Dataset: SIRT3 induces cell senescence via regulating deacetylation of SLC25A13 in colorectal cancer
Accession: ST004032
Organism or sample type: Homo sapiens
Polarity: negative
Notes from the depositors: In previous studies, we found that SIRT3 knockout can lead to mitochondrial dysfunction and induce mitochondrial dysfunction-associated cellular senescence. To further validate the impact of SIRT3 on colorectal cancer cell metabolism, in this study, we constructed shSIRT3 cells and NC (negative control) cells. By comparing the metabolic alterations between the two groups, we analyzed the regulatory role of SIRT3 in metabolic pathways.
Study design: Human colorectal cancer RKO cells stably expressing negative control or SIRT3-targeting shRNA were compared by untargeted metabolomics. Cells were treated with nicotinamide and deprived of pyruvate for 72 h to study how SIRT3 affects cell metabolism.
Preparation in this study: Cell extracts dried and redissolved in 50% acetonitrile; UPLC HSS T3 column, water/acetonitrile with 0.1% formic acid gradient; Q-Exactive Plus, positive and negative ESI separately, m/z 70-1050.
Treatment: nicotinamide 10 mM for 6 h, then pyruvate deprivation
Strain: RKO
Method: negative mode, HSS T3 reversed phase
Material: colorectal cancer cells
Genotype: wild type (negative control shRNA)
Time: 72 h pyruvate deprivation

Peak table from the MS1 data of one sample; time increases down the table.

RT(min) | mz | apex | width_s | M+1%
12.21 | 481.3631 | 4.1e5 | 4 | -
12.21 | 610.3338 | 3.4e5 | 5 | -
12.21 | 738.5070 | 3.0e5 | 24 | 46
12.21 | 740.5206 | 2.6e5 | 18 | -
12.21 | 115.9145 | 2.2e5 | 13 | -
12.21 | 343.2264 | 2.2e5 | 6 | -
12.21 | 720.4944 | 2.1e5 | 18 | -
12.21 | 886.5490 | 1.8e5 | 16 | -
12.21 | 404.1484 | 1.5e5 | 6 | -
12.23 | 295.2265 | 1.2e6 | 4 | -
12.23 | 768.5492 | 2.0e5 | 18 | -
12.24 | 145.0500 | 1.7e6 | 41 | -
12.24 | 134.0453 | 1.6e6 | 9 | -
12.24 | 239.0661 | 5.9e5 | 3 | -
12.24 | 151.0382 | 1.5e5 | 31 | -
12.24 | 115.9593 | 1.3e5 | 18 | -
12.26 | 319.2264 | 1.2e6 | 5 | 19
12.26 | 764.5193 | 4.0e5 | 26 | -
12.26 | 723.5140 | 3.4e5 | 18 | -
12.26 | 460.2817 | 2.7e5 | 7 | -
12.26 | 790.5316 | 2.2e5 | 23 | -
12.26 | 123.9002 | 1.4e5 | 33 | -
12.28 | 502.2921 | 9.4e5 | 6 | -
12.28 | 221.1532 | 6.6e5 | 4 | -
12.28 | 409.2022 | 3.1e5 | 13 | -
12.28 | 171.9452 | 1.4e5 | 37 | -
12.29 | 750.5391 | 2.6e5 | 15 | -
12.29 | 115.9230 | 2.3e5 | 18 | -
12.29 | 138.0290 | 1.9e5 | 62 | -
12.29 | 480.3077 | 1.8e5 | 9 | -
12.33 | 345.2423 | 1.4e5 | 4 | -
12.34 | 552.3287 | 1.3e5 | 15 | -
12.36 | 134.0453 | 1.8e6 | 11 | -
12.36 | 243.1952 | 6.4e5 | 5 | -
12.36 | 610.3336 | 4.0e5 | 7 | -
12.38 | 297.2422 | 1.1e6 | 6 | 22
12.38 | 173.9244 | 5.3e5 | 40 | -
12.38 | 313.2372 | 3.5e5 | 9 | -
12.39 | 568.3233 | 4.4e5 | 6 | 33
12.39 | 321.2420 | 1.7e5 | 5 | -
12.41 | 528.3074 | 2.3e5 | 7 | -
12.43 | 85.0025 | 1.4e6 | 49 | -
12.43 | 277.1433 | 4.5e5 | 4 | -
12.43 | 199.1324 | 1.6e5 | 6 | -
12.44 | 115.9229 | 2.0e5 | 26 | -
12.46 | 284.2220 | 8.2e5 | 3 | -
12.46 | 91.0282 | 2.0e5 | 23 | -
12.47 | 317.2108 | 8.6e5 | 3 | -
12.47 | 269.2111 | 7.7e5 | 5 | -
12.49 | 183.9327 | 9.0e5 | 34 | -
12.49 | 372.1589 | 5.3e5 | 4 | -
12.49 | 205.9648 | 5.0e5 | 46 | -
12.51 | 540.3286 | 2.0e5 | 20 | -
12.52 | 243.1953 | 4.8e5 | 4 | -
12.54 | 250.1436 | 1.4e6 | 4 | -
12.54 | 258.1488 | 2.1e5 | 4 | -
12.54 | 141.0176 | 1.7e5 | 22 | -
12.54 | 115.0130 | 1.4e5 | 16 | -
12.56 | 594.3386 | 1.3e5 | 7 | -
12.59 | 323.1700 | 1.1e6 | 4 | -
12.59 | 397.3053 | 4.9e5 | 4 | -
12.59 | 388.1538 | 3.3e5 | 4 | -
12.59 | 295.2266 | 2.6e5 | 5 | -
12.59 | 125.9270 | 2.4e5 | 33 | -
12.59 | 115.9147 | 2.1e5 | 30 | -
12.59 | 141.0186 | 2.0e5 | 9 | -
12.59 | 106.0354 | 1.5e5 | 28 | -
12.62 | 269.2110 | 4.4e5 | 6 | -
12.64 | 166.0492 | 1.3e5 | 44 | -
12.66 | 409.3055 | 2.9e5 | 4 | -
12.66 | 580.4921 | 1.8e5 | 12 | 36
12.67 | 115.9229 | 2.0e5 | 21 | -
12.69 | 299.2578 | 1.2e6 | 5 | 18
12.69 | 128.9577 | 5.9e5 | 86 | -
12.69 | 91.0282 | 2.5e5 | 15 | -
12.76 | 295.2265 | 2.0e5 | 8 | -
12.79 | 131.0346 | 1.1e6 | 17 | -
12.79 | 257.2110 | 3.9e5 | 4 | -
12.79 | 342.2634 | 3.7e5 | 4 | -
12.81 | 401.1408 | 1.4e6 | 3 | -
12.81 | 381.1938 | 4.9e5 | 4 | -
12.81 | 427.1989 | 2.8e5 | 4 | -
12.81 | 138.0289 | 1.8e5 | 23 | -
12.81 | 96.8359 | 1.8e5 | 20 | -
12.81 | 220.1455 | 1.3e5 | 5 | -
12.82 | 301.2160 | 1.3e6 | 5 | 22
12.82 | 154.0128 | 2.1e5 | 44 | -
12.82 | 313.0972 | 1.4e5 | 72 | -
12.82 | 289.0666 | 1.3e5 | 46 | -
12.84 | 409.3094 | 1.9e5 | 9 | -
12.87 | 129.0174 | 1.2e6 | 13 | 7
12.87 | 271.2267 | 9.1e5 | 5 | -
12.87 | 144.0284 | 1.5e5 | 39 | -
12.89 | 255.1953 | 3.0e5 | 5 | -
12.91 | 141.0186 | 1.6e5 | 32 | -
12.92 | 132.9215 | 1.7e6 | 10 | -
12.92 | 377.1409 | 4.0e5 | 3 | -
12.92 | 172.0962 | 2.1e5 | 89 | -
12.92 | 152.0335 | 1.5e5 | 56 | -
12.94 | 517.1846 | 4.2e5 | 4 | -
12.94 | 356.2791 | 1.6e5 | 4 | -
12.96 | 107.0425 | 1.3e6 | 67 | -
12.96 | 203.9380 | 2.6e5 | 72 | -
12.96 | 115.9149 | 1.7e5 | 26 | -
12.96 | 507.3668 | 1.7e5 | 5 | -
12.96 | 138.0289 | 1.3e5 | 5 | -
12.97 | 91.0282 | 2.4e5 | 8 | -
12.97 | 205.9357 | 1.6e5 | 73 | -
12.97 | 106.0354 | 1.6e5 | 14 | -
12.99 | 134.0453 | 1.7e6 | 6 | -
12.99 | 523.3465 | 6.9e5 | 5 | 30
12.99 | 277.2160 | 1.8e5 | 7 | -
13.01 | 427.1563 | 1.5e6 | 5 | 32
13.01 | 297.2422 | 6.3e5 | 5 | 22
13.02 | 499.1742 | 2.9e5 | 4 | -
13.06 | 194.9721 | 5.5e5 | 39 | -
13.06 | 146.0533 | 2.2e5 | 5 | -
13.07 | 191.0558 | 1.0e6 | 56 | -
13.07 | 110.0341 | 9.5e5 | 104 | -
13.07 | 275.0101 | 2.8e5 | 17 | -
13.07 | 196.9703 | 2.6e5 | 33 | -
13.09 | 139.0130 | 1.4e5 | 39 | -
13.09 | 171.9452 | 1.4e5 | 5 | -
13.11 | 354.1489 | 6.7e5 | 5 | -
13.11 | 371.1515 | 6.7e5 | 4 | -
13.11 | 196.0235 | 2.6e5 | 10 | -
13.11 | 383.2537 | 2.6e5 | 4 | -
13.11 | 621.5185 | 1.4e5 | 7 | -
13.12 | 327.1255 | 7.8e5 | 4 | -
13.12 | 292.2383 | 2.7e5 | 4 | -
13.12 | 213.0137 | 2.3e5 | 30 | -
13.12 | 121.0388 | 1.5e5 | 30 | -
13.12 | 103.0018 | 1.5e5 | 6 | -
13.12 | 205.0340 | 1.4e5 | 20 | -
13.12 | 101.0589 | 1.2e5 | 18 | -
13.12 | 727.5445 | 1.2e5 | 34 | -
13.14 | 227.2003 | 2.1e5 | 5 | -
13.14 | 338.2689 | 1.2e5 | 4 | -
13.16 | 129.0174 | 1.0e6 | 68 | -
13.16 | 118.9249 | 3.2e5 | 34 | -
13.16 | 216.0511 | 1.5e5 | 25 | -
13.17 | 317.2108 | 1.2e6 | 4 | -
13.17 | 388.2479 | 5.8e5 | 5 | -
13.17 | 420.2376 | 4.0e5 | 4 | -
13.17 | 404.2426 | 3.5e5 | 4 | -
13.17 | 390.2272 | 3.2e5 | 4 | -
13.17 | 160.0610 | 2.5e5 | 19 | -
13.17 | 126.0177 | 1.7e5 | 25 | -
13.19 | 319.2265 | 1.5e6 | 5 | -
13.19 | 90.0079 | 1.2e6 | 9 | -
13.19 | 335.2216 | 1.2e6 | 4 | 23
13.19 | 92.0235 | 8.2e5 | 34 | -
13.19 | 122.0340 | 7.4e5 | 20 | -
13.19 | 360.2166 | 5.0e5 | 5 | -
13.19 | 360.2530 | 4.9e5 | 4 | -
13.19 | 358.2375 | 4.7e5 | 4 | -
13.19 | 149.0451 | 4.0e5 | 27 | -
13.19 | 115.9143 | 3.8e5 | 7 | -
13.19 | 349.2371 | 3.8e5 | 5 | -
13.19 | 174.0768 | 2.9e5 | 7 | -
13.19 | 89.0126 | 2.8e5 | 21 | -
13.19 | 169.0502 | 2.6e5 | 15 | -
13.19 | 200.0559 | 2.6e5 | 27 | -
13.19 | 160.0498 | 2.5e5 | 20 | -
13.19 | 218.0668 | 2.5e5 | 17 | -
13.19 | 99.0433 | 1.8e5 | 28 | -
13.19 | 93.0327 | 1.6e5 | 76 | -
13.19 | 85.0276 | 1.5e5 | 67 | -
13.19 | 113.0589 | 1.4e5 | 29 | -
13.19 | 111.0069 | 1.3e5 | 37 | -
13.19 | 197.0810 | 1.3e5 | 15 | -
13.21 | 269.2111 | 1.4e6 | 6 | 18
13.21 | 121.0501 | 1.4e6 | 30 | -
13.21 | 101.9318 | 1.3e6 | 5 | -
13.21 | 157.0502 | 1.3e6 | 34 | 11
13.21 | 118.0391 | 1.3e6 | 33 | -
13.21 | 171.0659 | 1.1e6 | 32 | -
13.21 | 186.0768 | 1.0e6 | 30 | -
13.21 | 172.0611 | 1.0e6 | 24 | -
13.21 | 133.0501 | 1.0e6 | 27 | -
13.21 | 165.0175 | 8.2e5 | 11 | -
13.21 | 163.0608 | 8.2e5 | 31 | -
13.21 | 213.0879 | 7.9e5 | 31 | -
13.21 | 198.0769 | 7.4e5 | 23 | -
13.21 | 147.0658 | 7.1e5 | 34 | -
13.21 | 225.0880 | 5.9e5 | 19 | -
13.21 | 585.3555 | 4.5e5 | 4 | -
13.21 | 150.0290 | 4.2e5 | 30 | -
13.21 | 200.0924 | 4.1e5 | 15 | -
13.21 | 173.0451 | 3.7e5 | 22 | -
13.21 | 210.0769 | 3.6e5 | 25 | -
13.21 | 196.0612 | 3.6e5 | 15 | -
13.21 | 183.0657 | 3.3e5 | 19 | -
13.21 | 144.0549 | 3.2e5 | 26 | -
13.21 | 227.1036 | 3.2e5 | 13 | -
13.21 | 187.0608 | 3.2e5 | 21 | -
13.21 | 202.0716 | 3.2e5 | 17 | -
13.21 | 158.0454 | 3.0e5 | 33 | -
13.21 | 204.0875 | 2.8e5 | 8 | -
13.21 | 216.0875 | 2.6e5 | 14 | -
13.21 | 232.0826 | 2.6e5 | 15 | -
13.21 | 162.0655 | 2.6e5 | 9 | -
13.21 | 190.0718 | 2.5e5 | 7 | -
13.21 | 148.0610 | 2.3e5 | 17 | -
13.21 | 105.0439 | 2.3e5 | 31 | -
13.21 | 199.0720 | 2.2e5 | 25 | -
13.21 | 176.0448 | 2.2e5 | 26 | -
13.21 | 138.0289 | 2.2e5 | 18 | -
13.21 | 119.0232 | 2.2e5 | 34 | -
13.21 | 790.5333 | 2.1e5 | 25 | -
13.21 | 201.0878 | 2.0e5 | 10 | -
13.21 | 207.0872 | 1.9e5 | 15 | -
13.21 | 205.0714 | 1.9e5 | 21 | -
13.21 | 281.0654 | 1.9e5 | 11 | -
13.21 | 108.0548 | 1.8e5 | 23 | -
13.21 | 187.0721 | 1.7e5 | 9 | -
13.21 | 264.0991 | 1.7e5 | 12 | -
13.21 | 165.0400 | 1.6e5 | 16 | -
13.21 | 162.0767 | 1.6e5 | 7 | -
13.21 | 251.1038 | 1.6e5 | 11 | -
13.21 | 229.0828 | 1.6e5 | 19 | -
13.21 | 240.0989 | 1.4e5 | 10 | -
13.21 | 185.0449 | 1.4e5 | 12 | -
13.21 | 153.0539 | 1.3e5 | 7 | -
13.21 | 255.0986 | 1.3e5 | 12 | -
13.21 | 169.0853 | 1.3e5 | 10 | -
13.22 | 142.9271 | 1.6e6 | 9 | -
13.22 | 312.2168 | 1.5e6 | 4 | -
13.22 | 353.1989 | 1.4e6 | 21 | -
13.22 | 285.2059 | 1.4e6 | 4 | -
13.22 | 370.2769 | 1.2e6 | 10 | 21
13.22 | 310.2011 | 1.1e6 | 4 | -
13.22 | 114.9322 | 9.8e5 | 10 | -
13.22 | 370.2218 | 8.8e5 | 4 | -
13.22 | 377.2711 | 7.6e5 | 14 | 19
13.22 | 582.5079 | 7.6e5 | 11 | 49
13.22 | 283.1902 | 7.4e5 | 4 | -
13.22 | 231.9303 | 6.8e5 | 5 | -
13.22 | 338.2324 | 6.5e5 | 4 | -
13.22 | 284.2219 | 6.4e5 | 4 | -
13.22 | 171.1009 | 6.4e5 | 6 | -
13.22 | 98.9373 | 5.9e5 | 8 | -
13.22 | 133.9217 | 5.8e5 | 9 | -
13.22 | 590.3623 | 5.3e5 | 4 | -
13.22 | 137.0338 | 4.9e5 | 25 | -
13.22 | 722.5115 | 4.9e5 | 15 | -
13.22 | 267.1954 | 4.8e5 | 4 | -
13.22 | 365.2301 | 4.4e5 | 4 | -
13.22 | 692.6168 | 4.3e5 | 7 | 39
13.22 | 318.2537 | 4.2e5 | 7 | -
13.22 | 278.2113 | 3.9e5 | 3 | -
13.22 | 161.0815 | 3.6e5 | 18 | -
13.22 | 199.0960 | 3.6e5 | 6 | -
13.22 | 314.2146 | 3.4e5 | 5 | -
13.22 | 201.1116 | 3.1e5 | 12 | -
13.22 | 214.0717 | 3.1e5 | 17 | -
13.22 | 750.5406 | 2.9e5 | 14 | 59
13.22 | 382.1436 | 2.9e5 | 7 | -
13.22 | 237.0880 | 2.9e5 | 30 | -
13.22 | 188.0561 | 2.7e5 | 29 | -
13.22 | 690.6011 | 2.6e5 | 13 | -
13.22 | 299.2579 | 2.6e5 | 4 | -
13.22 | 211.0722 | 2.5e5 | 11 | -
13.22 | 252.0991 | 2.4e5 | 29 | -
13.22 | 182.0453 | 2.4e5 | 10 | -
13.22 | 746.5098 | 2.4e5 | 15 | -
13.22 | 186.1118 | 2.4e5 | 8 | -
13.22 | 224.0925 | 2.3e5 | 9 | -
13.22 | 239.1036 | 2.2e5 | 25 | -
13.22 | 249.0981 | 2.2e5 | 5 | -
13.22 | 177.0764 | 2.1e5 | 23 | -
13.22 | 369.1358 | 2.0e5 | 6 | -
13.22 | 228.0875 | 1.9e5 | 14 | -
13.22 | 266.1147 | 1.9e5 | 17 | -
13.22 | 162.0291 | 1.8e5 | 9 | -
13.22 | 218.1024 | 1.8e5 | 11 | -
13.22 | 142.0392 | 1.6e5 | 12 | -
13.22 | 134.9199 | 1.5e5 | 7 | -
13.22 | 702.5323 | 1.5e5 | 12 | -
13.22 | 195.0656 | 1.4e5 | 13 | -
13.22 | 96.9582 | 1.3e5 | 13 | -
13.22 | 435.2501 | 1.2e5 | 8 | -
13.24 | 329.2473 | 1.0e6 | 4 | -
13.24 | 298.2011 | 6.4e5 | 5 | -
13.24 | 370.2945 | 5.6e5 | 6 | -
13.24 | 129.9739 | 5.1e5 | 13 | -
13.24 | 299.2215 | 4.4e5 | 6 | -
13.24 | 212.0926 | 3.2e5 | 19 | -
13.24 | 443.2454 | 3.1e5 | 7 | -
13.24 | 97.9294 | 2.3e5 | 14 | -
13.24 | 137.0450 | 2.1e5 | 7 | -
13.24 | 201.0760 | 2.1e5 | 16 | -
13.24 | 199.0605 | 1.7e5 | 11 | -
13.24 | 185.1166 | 1.5e5 | 13 | -
13.24 | 241.0826 | 1.5e5 | 20 | -
13.24 | 489.2541 | 1.4e5 | 15 | -
13.24 | 118.9309 | 1.4e5 | 9 | -
13.24 | 192.0650 | 1.2e5 | 33 | -
13.25 | 429.1719 | 1.7e6 | 4 | 34
13.25 | 132.0548 | 1.0e6 | 42 | -
13.25 | 116.0235 | 8.6e5 | 17 | -
13.25 | 175.0608 | 5.9e5 | 22 | -
13.25 | 164.0447 | 4.3e5 | 25 | -
13.25 | 120.0184 | 3.6e5 | 37 | -
13.25 | 114.9344 | 3.4e5 | 25 | -
13.25 | 91.0282 | 3.4e5 | 26 | -
13.25 | 189.0764 | 3.0e5 | 19 | -
13.25 | 155.0346 | 2.9e5 | 10 | -
13.25 | 159.0292 | 2.4e5 | 54 | -
13.25 | 166.0604 | 2.4e5 | 20 | -
13.25 | 132.0378 | 2.3e5 | 8 | -
13.25 | 156.0549 | 2.2e5 | 10 | -
13.25 | 203.0557 | 1.9e5 | 18 | -
13.25 | 223.0722 | 1.8e5 | 21 | -
13.25 | 158.0342 | 1.5e5 | 20 | -
13.25 | 173.1166 | 1.4e5 | 41 | -
13.25 | 86.0229 | 1.4e5 | 49 | -
13.25 | 189.0399 | 1.3e5 | 56 | -
13.25 | 131.0425 | 1.3e5 | 25 | -
13.25 | 221.0663 | 1.2e5 | 10 | -
13.27 | 85.0025 | 1.5e6 | 47 | -
13.27 | 146.0535 | 2.7e5 | 21 | -
13.27 | 187.1052 | 2.0e5 | 4 | -
13.27 | 124.9974 | 1.2e5 | 10 | -
13.27 | 321.2092 | 1.2e5 | 7 | -
13.27 | 872.5596 | 1.2e5 | 13 | -
13.29 | 120.0548 | 1.1e6 | 51 | -
13.29 | 158.0706 | 8.1e5 | 24 | -
13.29 | 196.0235 | 3.0e5 | 5 | -
13.29 | 351.1467 | 1.8e5 | 5 | -
13.29 | 106.0035 | 1.3e5 | 11 | -
13.30 | 130.0392 | 1.5e6 | 54 | -
13.30 | 109.0388 | 1.2e6 | 40 | -
13.30 | 194.9721 | 8.2e5 | 13 | -
13.30 | 275.0101 | 3.2e5 | 12 | -
13.30 | 228.9927 | 2.7e5 | 18 | -
13.30 | 134.0578 | 2.1e5 | 37 | -
13.30 | 152.0447 | 2.1e5 | 55 | -
13.30 | 106.0354 | 1.8e5 | 8 | -
13.30 | 230.0667 | 1.3e5 | 23 | -
13.34 | 134.0453 | 1.7e6 | 9 | -
13.34 | 135.0181 | 1.8e5 | 24 | -
13.35 | 368.2426 | 1.8e6 | 5 | 18
13.35 | 352.2478 | 1.0e6 | 5 | -
13.35 | 122.0340 | 8.6e5 | 14 | -
13.35 | 554.4765 | 6.3e5 | 12 | 34
13.35 | 311.2214 | 6.2e5 | 5 | -
13.35 | 295.2265 | 5.5e5 | 5 | -
13.35 | 93.0075 | 5.0e5 | 33 | -
13.35 | 344.2692 | 3.2e5 | 4 | -
13.35 | 94.0028 | 3.0e5 | 23 | -
13.35 | 138.0290 | 3.0e5 | 7 | -
13.35 | 408.1593 | 2.5e5 | 4 | -
13.35 | 188.0925 | 2.4e5 | 33 | -
13.35 | 132.0184 | 2.4e5 | 10 | -
13.35 | 490.2788 | 2.3e5 | 11 | -
13.35 | 112.0021 | 2.0e5 | 77 | -
13.35 | 213.1117 | 1.8e5 | 16 | -
13.35 | 313.2372 | 1.8e5 | 7 | -
13.35 | 108.0378 | 1.6e5 | 7 | -
13.35 | 151.0495 | 1.6e5 | 29 | -
13.35 | 97.0025 | 1.5e5 | 25 | -
13.35 | 109.0024 | 1.5e5 | 24 | -
13.35 | 243.0986 | 1.5e5 | 31 | -
13.35 | 136.0134 | 1.4e5 | 11 | -
13.35 | 112.0133 | 1.4e5 | 8 | -
13.35 | 178.0605 | 1.4e5 | 21 | -
13.35 | 174.0402 | 1.2e5 | 7 | -
13.37 | 350.2322 | 1.2e6 | 4 | -
13.37 | 279.2317 | 1.1e6 | 5 | 25
13.37 | 285.2423 | 7.3e5 | 5 | -
13.37 | 337.2041 | 6.5e5 | 18 | -
13.37 | 108.0184 | 4.6e5 | 23 | -
13.37 | 309.2059 | 2.7e5 | 6 | -
13.37 | 325.2370 | 2.0e5 | 4 | -
13.37 | 249.0980 | 1.5e5 | 7 | -
13.37 | 242.1749 | 1.5e5 | 6 | -
13.37 | 301.0705 | 1.3e5 | 30 | -
13.37 | 227.1275 | 1.3e5 | 5 | -
13.39 | 78.9572 | 1.8e5 | 19 | -
13.40 | 127.0382 | 1.5e5 | 48 | -
13.40 | 117.0538 | 1.4e5 | 12 | -
13.42 | 183.9326 | 4.8e5 | 6 | -
13.42 | 205.9647 | 4.2e5 | 5 | -
13.42 | 329.2472 | 3.6e5 | 4 | -
13.42 | 203.9379 | 3.5e5 | 5 | -
13.42 | 196.9703 | 3.5e5 | 6 | -
13.42 | 104.0235 | 2.8e5 | 26 | -
13.42 | 205.9357 | 2.0e5 | 5 | -
13.42 | 904.4973 | 1.3e5 | 4 | -
13.44 | 465.3023 | 1.6e6 | 8 | -
13.44 | 131.0345 | 1.1e6 | 4 | -
13.44 | 248.9720 | 1.1e6 | 36 | -
13.44 | 353.2142 | 9.5e5 | 10 | -
13.44 | 367.2293 | 6.6e5 | 8 | -
13.44 | 381.2300 | 5.3e5 | 20 | -
13.44 | 323.1673 | 4.6e5 | 9 | -
13.44 | 182.9869 | 4.1e5 | 15 | -
13.44 | 118.0027 | 1.6e5 | 19 | -
13.45 | 309.1730 | 8.1e5 | 4 | -
